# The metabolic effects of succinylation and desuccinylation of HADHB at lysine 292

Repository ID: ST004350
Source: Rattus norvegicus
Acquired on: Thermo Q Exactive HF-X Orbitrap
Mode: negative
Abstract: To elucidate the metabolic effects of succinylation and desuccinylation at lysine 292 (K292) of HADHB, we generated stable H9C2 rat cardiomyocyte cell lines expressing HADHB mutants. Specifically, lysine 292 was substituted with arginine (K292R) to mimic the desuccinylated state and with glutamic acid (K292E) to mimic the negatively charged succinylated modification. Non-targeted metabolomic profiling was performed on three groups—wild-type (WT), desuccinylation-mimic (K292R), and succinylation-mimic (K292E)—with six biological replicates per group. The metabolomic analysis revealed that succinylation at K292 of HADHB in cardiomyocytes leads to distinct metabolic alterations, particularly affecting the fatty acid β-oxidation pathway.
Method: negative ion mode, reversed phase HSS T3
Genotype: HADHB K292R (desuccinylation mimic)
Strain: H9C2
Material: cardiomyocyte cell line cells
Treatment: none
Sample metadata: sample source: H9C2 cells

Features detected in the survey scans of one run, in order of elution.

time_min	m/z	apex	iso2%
3.99	411.0060	1.5e6	44
3.99	294.4806	7.7e5	-
3.99	213.1491	4.4e5	-
4.00	473.0059	1.3e6	-
4.00	129.0909	8.7e5	-
4.00	236.9709	7.5e5	-
4.00	88.2611	7.3e5	-
4.00	231.9783	4.9e5	-
4.01	375.0319	2.4e6	-
4.01	313.0944	2.2e6	-
4.01	297.2424	6.9e5	-
4.01	435.0498	6.4e5	-
4.01	303.1381	5.2e5	-
4.01	88.2643	4.7e5	-
4.03	761.5776	4.8e5	-
4.04	297.1346	3.8e6	-
4.04	172.1417	8.6e5	-
4.04	451.0241	5.4e5	-
4.05	602.2014	1.4e6	-
4.05	315.1735	1.0e6	-
4.05	189.1126	9.7e5	-
4.05	195.1016	5.1e5	-
4.05	170.0896	4.8e5	-
4.06	155.1065	5.4e5	-
4.06	136.0335	5.1e5	-
4.06	181.0858	4.5e5	-
4.06	114.0264	4.3e5	-
4.08	297.0004	1.8e6	-
4.08	891.8638	8.8e5	-
4.09	300.9713	3.2e6	-
4.09	360.9924	1.8e6	-
4.09	316.9629	1.1e6	-
4.09	106.9796	9.8e5	-
4.09	147.0438	5.9e5	-
4.10	266.9893	5.7e6	-
4.10	317.0018	5.6e6	-
4.10	233.9902	3.5e6	-
4.10	248.9794	3.2e6	-
4.10	314.9664	3.1e6	-
4.10	558.9867	2.7e6	-
